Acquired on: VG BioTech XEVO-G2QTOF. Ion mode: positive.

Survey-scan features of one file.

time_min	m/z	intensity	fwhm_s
9.74	182.961	3.8e2	1
9.74	195.993	3.2e2	2
9.74	158.001	2.6e2	1
9.75	186.956	4.5e2	1
9.75	141.958	4.4e2	3
9.75	267.174	3.1e2	1
9.76	182.987	4.5e2	1
9.77	182.984	4.2e2	4
9.77	223.988	4.1e2	1
9.77	141.983	3.8e2	2
9.78	158.004	3.1e2	0
9.78	219.178	2.9e2	1
9.78	143.959	2.7e2	1
9.78	113.017	5.7e2	5
9.79	110.520	2.7e2	1
9.80	113.015	3.3e2	1
9.80	154.990	3.5e2	1
9.80	110.520	3.1e2	1
9.80	219.173	3.0e2	3
9.80	140.995	4.2e2	1
9.80	195.996	3.5e2	1
9.80	186.981	5.4e2	5
9.80	223.989	4.0e2	3
9.81	235.170	4.7e2	1
9.81	110.522	2.8e2	2
9.82	186.957	6.2e2	4
9.82	235.168	4.7e2	1
9.83	182.962	4.1e2	6
9.83	109.522	2.8e2	1
9.84	186.983	5.7e2	1
9.84	141.959	4.1e2	2
9.84	131.533	3.2e2	2
9.84	130.967	2.9e2	1
9.85	204.135	3.4e2	1
9.85	223.989	3.4e2	1
9.86	140.998	2.9e2	1
9.87	241.888	3.0e2	1
9.87	110.520	2.8e2	0
9.87	100.509	3.1e2	1
9.88	186.981	4.3e2	1
9.88	141.957	3.4e2	2
9.89	154.992	2.9e2	1
9.90	154.990	3.0e2	2
9.90	186.953	3.9e2	1
9.91	141.959	3.0e2	3
9.91	182.985	4.6e2	4
9.92	112.520	4.4e2	1
9.92	143.959	3.0e2	2
9.93	112.516	3.6e2	1
9.93	195.993	2.7e2	1
9.93	158.002	3.2e2	2
9.94	186.957	5.0e2	3
9.94	140.998	3.2e2	0
9.95	141.957	3.4e2	1
9.95	141.983	3.7e2	2
9.96	182.989	3.6e2	1
9.97	186.956	3.9e2	1
9.98	112.520	5.4e2	2
9.99	154.967	3.1e2	1
9.99	158.004	2.9e2	1
9.99	112.515	3.5e2	1
9.99	114.017	2.7e2	1
10.00	186.955	4.1e2	1
10.00	182.961	4.5e2	2
10.01	182.988	3.0e2	1
10.01	158.002	2.7e2	1
10.02	223.986	4.5e2	1
10.02	171.151	3.1e2	1
10.02	223.993	4.3e2	1
10.03	186.957	5.9e2	4
10.03	182.985	4.9e2	5
10.03	195.999	3.4e2	0
10.03	182.964	3.9e2	1
10.03	131.534	3.2e2	2
10.03	141.960	3.1e2	5
10.03	143.960	2.7e2	1
10.05	186.984	5.1e2	1
10.05	195.989	2.9e2	0
10.06	223.992	4.6e2	2
10.06	186.979	3.5e2	2
10.07	141.958	3.3e2	2
10.07	186.983	4.8e2	2
10.07	110.521	3.7e2	1
10.08	154.968	2.7e2	2
10.08	141.957	2.9e2	1
10.09	171.150	2.8e2	1
10.10	140.995	3.8e2	1
10.10	186.956	5.3e2	7
10.10	195.993	3.6e2	5
10.10	182.962	5.2e2	1
10.10	186.979	4.7e2	3
10.11	182.986	4.3e2	4
10.11	156.990	2.7e2	2
10.11	139.984	2.7e2	1
10.12	141.982	3.5e2	1
10.13	140.997	2.8e2	1
10.13	131.532	2.8e2	3
10.13	171.147	2.9e2	1
10.13	335.284	2.7e2	2
10.14	154.991	2.8e2	2
10.14	149.988	2.8e2	3
10.15	195.992	5.3e2	2
10.15	141.958	3.3e2	1
10.18	186.982	5.6e2	5
10.18	154.988	3.2e2	1
10.18	141.985	2.7e2	2
10.18	143.959	2.8e2	1
10.19	171.150	2.7e2	2
10.19	141.962	2.7e2	1
10.19	154.968	2.9e2	4
10.19	131.535	2.7e2	3
10.19	186.955	3.6e2	1
10.20	186.959	3.7e2	2
10.20	141.958	2.8e2	5
10.23	110.519	2.8e2	2
10.23	112.519	5.4e2	2
10.23	186.955	4.4e2	2
10.23	111.042	3.2e2	0
10.23	657.220	3.1e2	2
10.24	158.004	2.8e2	2
10.25	195.991	5.0e2	1
10.25	154.967	3.9e2	1
10.25	259.191	4.4e2	2
10.25	185.118	3.7e2	2
10.25	143.960	3.0e2	2
10.26	126.971	3.8e2	1
10.26	131.533	3.5e2	1
10.27	154.968	2.9e2	3
10.29	154.990	3.0e2	2
10.30	149.987	2.9e2	2
10.31	143.959	3.0e2	0
10.31	186.956	3.3e2	2
10.31	205.195	4.9e2	2
10.31	171.147	2.8e2	1
10.32	100.510	2.8e2	1
10.32	110.521	4.0e2	1
10.32	195.994	6.0e2	12
10.34	141.958	3.4e2	4
10.34	140.996	5.0e2	3
10.34	110.520	3.3e2	0
10.36	112.519	5.7e2	1
10.36	110.520	3.2e2	1
10.36	100.509	3.3e2	1
10.36	126.972	3.2e2	3
10.37	317.118	2.8e2	1
10.37	100.512	2.7e2	1
10.37	317.112	4.0e2	2
10.37	113.017	5.5e2	1
10.37	154.970	3.6e2	2
10.38	156.989	3.2e2	3
10.38	171.150	3.1e2	1
10.38	131.534	3.6e2	2
10.38	154.965	3.0e2	2
10.39	141.981	2.9e2	1
10.39	100.511	2.7e2	1
10.39	195.993	6.1e2	2
10.39	140.992	3.0e2	1
10.40	182.985	5.6e2	1
10.40	186.981	5.8e2	4
10.40	110.520	3.6e2	1
10.41	139.986	6.1e2	1
10.41	301.140	5.0e2	2
10.42	186.956	3.8e2	4
10.42	143.960	3.2e2	1
10.42	276.053	3.5e2	4
10.42	141.981	3.5e2	1
10.42	279.099	2.7e2	1
10.43	205.085	6.3e2	2
10.43	154.968	3.2e2	1
10.43	276.051	5.2e2	1
10.44	131.535	2.8e2	2
10.44	149.988	3.5e2	2
10.45	109.520	2.9e2	1
10.45	205.088	5.5e2	1
10.45	178.989	3.2e2	1
10.45	182.982	3.4e2	2
10.45	131.534	4.9e2	1
10.46	100.509	2.8e2	2
10.47	143.962	2.7e2	4
10.47	141.958	3.9e2	1
10.48	186.986	4.9e2	2
10.48	279.159	2.7e2	0
10.48	130.052	2.6e2	1
10.48	156.989	3.1e2	1
10.49	140.996	4.3e2	5
10.50	141.984	4.2e2	6
10.50	182.984	3.8e2	2
10.50	110.523	3.2e2	1
10.50	158.962	6.2e2	5
10.50	156.991	2.7e2	2
10.50	224.988	2.6e2	1
10.51	112.519	5.6e2	2
10.51	186.983	6.1e2	1
10.52	141.983	5.0e2	1
10.52	183.965	3.1e2	3
10.53	141.962	2.9e2	1
10.53	156.990	2.7e2	2
10.53	154.967	4.5e2	6
10.53	137.963	3.4e2	1
10.54	140.997	4.5e2	2
10.54	112.523	3.0e2	1
10.54	140.994	4.2e2	3
10.54	141.982	3.1e2	1
10.55	158.959	3.3e2	1
10.55	110.519	2.7e2	2
10.55	186.957	3.3e2	1
10.55	224.988	3.2e2	2
10.55	126.972	3.1e2	1
10.56	149.026	4.5e2	1
10.56	143.961	4.9e2	1
10.56	182.986	4.2e2	2
10.57	149.020	2.7e2	1
10.57	224.990	2.8e2	2
10.57	154.967	5.1e2	4
10.57	178.993	3.5e2	2
10.58	140.996	3.9e2	1
10.58	186.958	2.9e2	1
10.58	143.961	3.7e2	1
10.59	126.975	3.2e2	1
10.59	154.971	3.9e2	1
10.60	149.023	4.4e2	4
10.60	126.972	3.3e2	3
10.60	143.961	4.1e2	1
10.61	149.988	4.0e2	2
10.61	110.520	3.4e2	2
10.61	158.963	3.9e2	2
10.61	131.533	3.7e2	2
10.61	154.964	3.0e2	1
10.61	141.960	2.9e2	4
10.62	143.958	2.7e2	2
10.63	182.984	4.8e2	5
10.63	224.991	3.4e2	2
10.64	158.964	3.7e2	1
10.64	171.151	2.7e2	2
10.64	154.992	2.9e2	0
10.64	167.997	2.8e2	1
10.64	140.996	4.8e2	2
10.64	185.987	2.9e2	1
10.64	100.510	2.7e2	1
10.65	137.967	2.9e2	1
10.65	131.531	3.6e2	1
10.66	154.968	6.2e2	1
10.66	141.984	3.9e2	3
10.66	137.964	2.9e2	1
10.66	171.149	2.9e2	2
10.67	143.960	4.5e2	2
10.67	131.534	4.6e2	2
10.68	110.520	3.8e2	1
10.68	183.963	2.7e2	2
10.68	140.996	4.4e2	1
10.69	154.967	3.7e2	2
10.69	141.959	2.7e2	1
10.69	186.984	5.9e2	1
10.69	182.987	4.0e2	2
10.70	178.992	3.5e2	1
10.70	141.985	3.1e2	1
10.70	224.992	2.9e2	2
10.71	158.964	3.2e2	1
10.71	109.523	3.4e2	1
10.71	100.511	2.7e2	0
10.72	201.974	3.2e2	1
10.72	154.970	3.4e2	1
10.73	158.960	3.4e2	6
10.74	186.956	2.6e2	1
10.74	110.520	3.0e2	1
10.76	195.994	5.7e2	1
10.77	112.517	3.9e2	1
10.77	171.146	3.1e2	1
10.77	131.532	2.9e2	0
10.77	186.956	4.5e2	1
10.77	141.959	2.8e2	1
10.78	171.149	3.2e2	3
10.78	182.988	4.3e2	2
10.78	186.982	3.8e2	3
10.79	158.962	4.2e2	2
10.79	139.988	5.6e2	3
10.79	223.989	6.0e2	2
10.79	131.536	3.1e2	1
10.80	110.522	3.1e2	1
10.80	112.521	4.0e2	2
10.80	158.962	3.6e2	1
10.80	141.984	3.3e2	1
10.82	149.022	4.7e2	1
10.83	223.988	6.1e2	2
10.83	111.522	5.8e2	1
10.83	112.520	3.3e2	2
10.83	186.981	3.2e2	4
10.84	149.024	4.8e2	1
10.84	279.095	2.9e2	1
10.84	182.960	3.5e2	1
10.86	368.424	4.4e2	1
10.86	550.432	5.1e2	2
10.87	279.094	4.9e2	1
10.87	655.273	2.7e2	2
10.87	171.150	6.0e2	2
10.88	170.092	3.0e2	1
10.88	368.425	3.3e2	1
10.88	546.400	2.9e2	1
10.88	111.519	2.8e2	1
10.88	279.096	4.2e2	1
10.88	141.985	3.3e2	1
10.88	113.016	2.8e2	1
10.89	241.885	2.8e2	2
10.89	622.468	3.0e2	1
10.89	570.607	5.8e2	1
10.89	223.989	5.6e2	3
10.89	640.280	4.6e2	1
10.89	693.627	4.5e2	1
10.89	139.990	3.7e2	0
10.90	693.608	2.9e2	1
10.90	249.210	3.3e2	1
10.90	205.089	2.9e2	1
10.90	112.519	3.6e2	2
10.91	502.371	4.0e2	1
10.91	205.086	3.1e2	1
10.91	495.426	2.8e2	2
10.91	329.160	6.6e2	2
10.91	249.205	3.3e2	1
10.91	273.097	2.7e2	2
10.91	614.479	4.8e2	2
10.91	219.177	4.4e2	3
10.91	223.994	3.0e2	1
10.92	187.128	4.7e2	2
10.92	111.522	3.5e2	2
10.92	599.644	5.2e2	1
10.92	182.960	2.9e2	1
10.92	599.623	6.4e2	1
10.92	391.287	5.1e2	2
10.92	223.988	3.8e2	2
10.92	249.211	3.0e2	1
10.92	284.912	3.3e2	3
10.93	219.173	3.8e2	2
10.93	133.082	3.0e2	1
10.93	403.243	2.8e2	1
10.93	502.380	2.8e2	1
10.93	438.377	4.5e2	0
10.93	251.187	3.8e2	0
10.93	655.275	3.1e2	1
10.93	655.264	3.6e2	2
10.94	214.092	2.9e2	1
10.94	502.371	3.3e2	1
10.94	546.403	2.9e2	2
10.94	746.568	3.7e2	1
10.94	282.280	5.1e2	4
10.94	249.211	4.2e2	1
10.94	655.283	3.1e2	2
10.94	612.644	3.1e2	1
10.94	271.187	3.0e2	1
10.94	513.357	3.9e2	0
10.95	606.246	4.6e2	2
10.95	182.962	2.9e2	1
10.95	223.991	2.9e2	1
10.95	746.543	2.8e2	1
10.95	279.159	5.8e2	4
10.95	627.654	3.2e2	1
10.95	329.159	3.1e2	1
10.95	237.185	2.9e2	1
10.96	377.322	5.0e2	1
10.96	271.189	4.3e2	1
10.96	174.128	6.0e2	3
10.96	336.327	6.2e2	2
10.96	195.122	3.9e2	2
10.96	639.276	3.8e2	1
10.96	656.283	3.2e2	2
10.96	182.189	2.8e2	1
10.96	187.130	4.6e2	1
10.96	644.493	4.0e2	1
10.96	110.021	4.6e2	1
10.97	627.657	4.8e2	1
10.97	694.410	3.4e2	1
10.97	136.022	4.1e2	1
10.97	179.064	3.4e2	1
10.97	747.555	3.2e2	2
10.97	199.184	3.9e2	0
10.97	251.185	3.2e2	2
10.97	428.337	2.7e2	1
10.98	336.322	4.5e2	1
10.98	650.382	3.4e2	2
10.98	600.469	5.9e2	1
10.98	333.299	4.5e2	3
10.98	273.166	3.1e2	1
10.98	606.346	3.8e2	2
10.98	171.100	3.8e2	1
10.98	205.087	3.3e2	1
10.98	615.494	4.9e2	1
10.98	703.549	3.6e2	2
10.98	644.506	2.8e2	1
10.98	170.154	3.1e2	2
10.99	184.170	4.5e2	1
10.99	228.192	3.1e2	1
10.99	187.125	5.7e2	4
10.99	112.018	4.0e2	3
10.99	199.181	3.4e2	1
10.99	155.106	3.0e2	1
10.99	184.988	2.8e2	2
10.99	121.103	2.7e2	1
10.99	172.134	4.8e2	1
10.99	246.233	4.0e2	1
10.99	109.100	3.5e2	1
10.99	149.131	3.5e2	1
